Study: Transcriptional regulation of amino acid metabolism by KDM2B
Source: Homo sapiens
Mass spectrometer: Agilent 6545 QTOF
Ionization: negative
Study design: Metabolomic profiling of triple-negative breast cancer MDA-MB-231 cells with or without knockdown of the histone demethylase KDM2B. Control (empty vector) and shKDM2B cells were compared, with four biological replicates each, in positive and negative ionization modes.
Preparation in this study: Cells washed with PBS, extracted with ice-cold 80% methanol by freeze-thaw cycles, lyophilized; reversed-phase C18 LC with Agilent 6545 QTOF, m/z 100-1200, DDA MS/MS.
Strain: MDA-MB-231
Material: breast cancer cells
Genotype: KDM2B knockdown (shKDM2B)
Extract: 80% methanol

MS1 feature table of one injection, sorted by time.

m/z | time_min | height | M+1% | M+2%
140.9116 | 1.52 | 9.6e4 | - | -
675.9800 | 1.52 | 8.4e4 | - | -
506.1561 | 1.52 | 8.4e4 | - | -
296.0436 | 1.52 | 7.7e4 | - | -
238.0847 | 1.52 | 7.0e4 | - | -
374.9071 | 1.52 | 6.6e4 | - | -
364.8779 | 1.52 | 6.0e4 | - | -
289.0580 | 1.52 | 5.8e4 | - | -
100.0074 | 1.52 | 5.7e4 | - | -
274.0619 | 1.52 | 5.5e4 | - | -
308.9161 | 1.52 | 5.1e4 | - | -
298.0406 | 1.52 | 4.7e4 | - | -
168.8352 | 1.52 | 4.5e4 | - | -
354.8492 | 1.52 | 4.4e4 | - | -
216.0356 | 1.52 | 4.3e4 | - | -
254.9263 | 1.52 | 4.2e4 | - | -
252.0175 | 1.52 | 3.8e4 | - | -
384.9348 | 1.52 | 3.8e4 | - | -
248.1139 | 1.52 | 3.8e4 | - | -
352.7837 | 1.52 | 3.6e4 | - | -
127.0000 | 1.52 | 3.3e4 | - | -
282.9138 | 1.54 | 1.6e5 | - | -
232.9442 | 1.54 | 1.3e5 | - | -
194.0580 | 1.54 | 1.3e5 | - | -
240.9285 | 1.54 | 1.0e5 | - | -
316.9480 | 1.54 | 8.8e4 | - | -
497.1029 | 1.54 | 5.2e4 | - | -
292.9425 | 1.54 | 4.0e4 | - | -
204.9694 | 1.55 | 2.0e5 | - | -
264.9731 | 1.55 | 1.7e5 | - | -
213.0012 | 1.55 | 1.2e5 | - | -
284.9101 | 1.55 | 8.9e4 | - | -
320.0922 | 1.55 | 8.6e4 | - | -
188.0920 | 1.55 | 7.6e4 | - | -
281.0544 | 1.55 | 6.1e4 | - | -
356.8467 | 1.55 | 5.2e4 | - | -
586.0599 | 1.55 | 5.0e4 | - | -
366.8746 | 1.55 | 3.8e4 | - | -
243.0624 | 1.56 | 2.6e5 | - | -
492.0771 | 1.56 | 1.3e5 | - | -
514.0596 | 1.56 | 1.2e5 | - | -
594.8781 | 1.56 | 8.0e4 | - | -
536.0423 | 1.56 | 5.5e4 | - | -
668.0161 | 1.56 | 4.6e4 | - | -
466.0160 | 1.57 | 3.1e5 | 11 | -
693.1195 | 1.57 | 2.9e5 | 24 | -
472.0015 | 1.57 | 2.7e5 | 15 | 29
382.0322 | 1.57 | 2.1e5 | 14 | -
715.1032 | 1.57 | 1.7e5 | - | -
523.9728 | 1.57 | 1.6e5 | - | -
519.9317 | 1.57 | 1.5e5 | - | -
521.9297 | 1.57 | 1.4e5 | - | -
529.9604 | 1.57 | 8.8e4 | - | -
579.8886 | 1.57 | 8.6e4 | - | -
773.0591 | 1.57 | 8.2e4 | - | -
539.9898 | 1.57 | 8.0e4 | - | -
577.8909 | 1.57 | 7.2e4 | - | -
581.9338 | 1.57 | 6.7e4 | - | -
525.9720 | 1.57 | 6.5e4 | - | -
299.0375 | 1.57 | 6.0e4 | - | -
610.0569 | 1.57 | 6.0e4 | - | -
583.9297 | 1.57 | 5.4e4 | - | -
503.9594 | 1.57 | 5.0e4 | - | -
875.0345 | 1.57 | 4.9e4 | - | -
646.0356 | 1.57 | 4.7e4 | - | -
392.0614 | 1.57 | 4.1e4 | - | -
497.9507 | 1.57 | 3.9e4 | - | -
531.9582 | 1.57 | 3.6e4 | - | -
897.0184 | 1.57 | 3.3e4 | - | -
170.9433 | 1.58 | 2.6e5 | - | -
336.0876 | 1.58 | 1.9e5 | - | -
394.0455 | 1.58 | 1.3e5 | 13 | -
129.0545 | 1.58 | 7.5e4 | - | -
434.0650 | 1.58 | 7.3e4 | - | -
416.0284 | 1.58 | 5.6e4 | - | -
705.1335 | 1.58 | 5.2e4 | - | -
853.0526 | 1.58 | 4.1e4 | - | -
534.0034 | 1.58 | 3.9e4 | - | -
596.8748 | 1.58 | 3.7e4 | - | -
248.0403 | 1.59 | 2.3e5 | - | -
205.8391 | 1.59 | 1.7e5 | - | -
201.8015 | 1.59 | 1.7e5 | - | -
173.0058 | 1.59 | 1.6e5 | - | -
604.9055 | 1.59 | 1.5e5 | 26 | -
137.0343 | 1.59 | 1.1e5 | - | -
245.0305 | 1.59 | 1.1e5 | - | -
98.9544 | 1.59 | 8.1e4 | - | -
193.8146 | 1.59 | 7.7e4 | - | -
576.9101 | 1.59 | 7.5e4 | - | -
88.0025 | 1.59 | 5.9e4 | - | -
210.9831 | 1.59 | 5.0e4 | - | -
247.0281 | 1.59 | 4.0e4 | - | -
225.8970 | 1.59 | 3.9e4 | - | -
410.0277 | 1.61 | 1.7e5 | - | -
166.0501 | 1.61 | 1.0e5 | - | -
384.0309 | 1.61 | 9.5e4 | - | -
228.0637 | 1.61 | 8.0e4 | - | -
235.9260 | 1.61 | 6.1e4 | - | -
215.8678 | 1.61 | 5.3e4 | - | -
170.0228 | 1.61 | 5.0e4 | - | -
